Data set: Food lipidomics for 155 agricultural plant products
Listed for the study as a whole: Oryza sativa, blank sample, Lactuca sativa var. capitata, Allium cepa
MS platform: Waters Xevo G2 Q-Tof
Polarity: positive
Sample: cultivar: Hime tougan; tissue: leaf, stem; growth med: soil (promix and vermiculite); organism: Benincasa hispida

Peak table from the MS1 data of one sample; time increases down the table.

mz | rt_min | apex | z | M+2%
715.4983 | 6.80 | 3.8e2 | - | -
893.5326 | 6.81 | 1.7e3 | - | -
846.6921 | 6.81 | 4.2e2 | - | -
783.5791 | 6.81 | 3.1e2 | - | -
536.4305 | 6.82 | 8.5e2 | - | -
730.6794 | 6.82 | 8.2e2 | - | -
701.6642 | 6.82 | 6.1e2 | - | -
149.1335 | 6.82 | 5.0e2 | - | -
760.5817 | 6.82 | 4.5e2 | - | -
745.6810 | 6.82 | 4.5e2 | - | -
757.7048 | 6.82 | 3.8e2 | - | -
158.1540 | 6.82 | 3.7e2 | - | -
909.5287 | 6.82 | 3.4e2 | - | -
1438.9712 | 6.83 | 1.6e3 | 1 | -
720.6632 | 6.83 | 9.7e2 | - | -
1469.9773 | 6.83 | 7.8e2 | - | -
183.1501 | 6.83 | 6.2e2 | - | -
593.4719 | 6.83 | 6.2e2 | - | -
597.4783 | 6.83 | 5.2e2 | - | -
1057.7953 | 6.83 | 4.6e2 | - | -
886.7421 | 6.83 | 3.8e2 | - | -
1053.8278 | 6.84 | 1.2e3 | - | -
759.7053 | 6.84 | 1.1e3 | 1 | -
1447.9705 | 6.84 | 1.0e3 | 1 | -
690.5140 | 6.84 | 9.6e2 | - | -
1008.7955 | 6.84 | 5.7e2 | - | -
163.1487 | 6.84 | 5.6e2 | - | -
427.3818 | 6.84 | 4.7e2 | - | -
693.4414 | 6.84 | 3.5e2 | - | -
170.1272 | 6.85 | 9.2e2 | - | -
740.7218 | 6.85 | 7.4e2 | - | -
858.7026 | 6.85 | 6.8e2 | - | -
217.1936 | 6.85 | 6.2e2 | - | -
892.5326 | 6.85 | 6.0e2 | - | -
1441.0044 | 6.85 | 5.1e2 | - | -
859.6798 | 6.85 | 4.4e2 | - | -
1421.9101 | 6.85 | 4.2e2 | - | -
731.6967 | 6.85 | 4.0e2 | - | -
717.5543 | 6.85 | 3.9e2 | - | -
899.7394 | 6.85 | 3.9e2 | - | -
498.5184 | 6.85 | 3.8e2 | - | -
855.5278 | 6.85 | 3.2e2 | - | -
470.4943 | 6.86 | 1.6e3 | - | -
609.6182 | 6.86 | 1.6e3 | 1 | -
1467.9935 | 6.86 | 7.7e2 | - | -
858.6888 | 6.86 | 6.5e2 | - | -
436.4924 | 6.86 | 5.9e2 | - | -
715.5139 | 6.86 | 5.4e2 | - | -
1009.8315 | 6.86 | 5.2e2 | - | -
713.5029 | 6.86 | 5.2e2 | - | -
155.1212 | 6.86 | 4.4e2 | - | -
203.1815 | 6.86 | 3.8e2 | - | -
438.4657 | 6.86 | 3.4e2 | - | -
716.5215 | 6.87 | 1.3e3 | - | -
149.0238 | 6.87 | 8.9e2 | - | -
908.2566 | 6.87 | 8.2e2 | - | -
479.5223 | 6.87 | 7.4e2 | - | -
911.7393 | 6.87 | 5.5e2 | - | -
594.4740 | 6.87 | 5.0e2 | - | -
767.6415 | 6.88 | 8.3e2 | - | -
573.4936 | 6.88 | 5.8e2 | - | -
279.1609 | 6.88 | 5.0e2 | - | -
1468.0437 | 6.88 | 3.9e2 | - | -
1471.9507 | 6.88 | 3.1e2 | - | -
437.4771 | 6.89 | 1.2e3 | - | -
906.2575 | 6.89 | 1.1e3 | - | -
909.2449 | 6.89 | 1.0e3 | - | -
874.6137 | 6.89 | 5.5e2 | - | -
907.5319 | 6.89 | 4.7e2 | - | -
908.5318 | 6.89 | 4.6e2 | - | -
1461.9746 | 6.89 | 3.6e2 | - | -
899.7213 | 6.91 | 3.3e2 | - | -
824.6756 | 6.91 | 3.2e2 | - | -
486.7623 | 6.92 | 7.3e2 | - | -
898.7419 | 6.92 | 5.9e2 | - | -
1035.8481 | 6.92 | 5.9e2 | - | -
1078.8643 | 6.92 | 3.4e2 | - | -
905.7881 | 6.92 | 3.2e2 | - | -
780.5641 | 6.93 | 9.8e2 | - | -
972.5316 | 6.93 | 9.1e2 | - | -
190.9580 | 6.93 | 8.9e2 | - | -
812.6530 | 6.93 | 8.7e2 | 1 | -
486.7710 | 6.93 | 8.6e2 | 2 | -
595.4900 | 6.93 | 7.9e2 | - | -
722.6987 | 6.93 | 7.3e2 | - | -
970.5566 | 6.93 | 7.0e2 | - | -
485.7682 | 6.93 | 6.8e2 | - | -
971.5246 | 6.93 | 4.7e2 | - | -
1470.9691 | 6.93 | 4.7e2 | - | -
870.6214 | 6.93 | 4.0e2 | - | -
813.5730 | 6.93 | 3.2e2 | - | -
901.5405 | 6.94 | 8.4e2 | - | -
714.5073 | 6.94 | 8.4e2 | 1 | -
902.5327 | 6.94 | 7.4e2 | - | -
485.7607 | 6.94 | 6.2e2 | - | -
596.4813 | 6.94 | 3.5e2 | - | -
895.5421 | 6.95 | 7.0e2 | - | -
906.7974 | 6.95 | 5.4e2 | - | -
1470.9382 | 6.95 | 4.7e2 | - | -
129.1043 | 6.95 | 4.5e2 | - | -
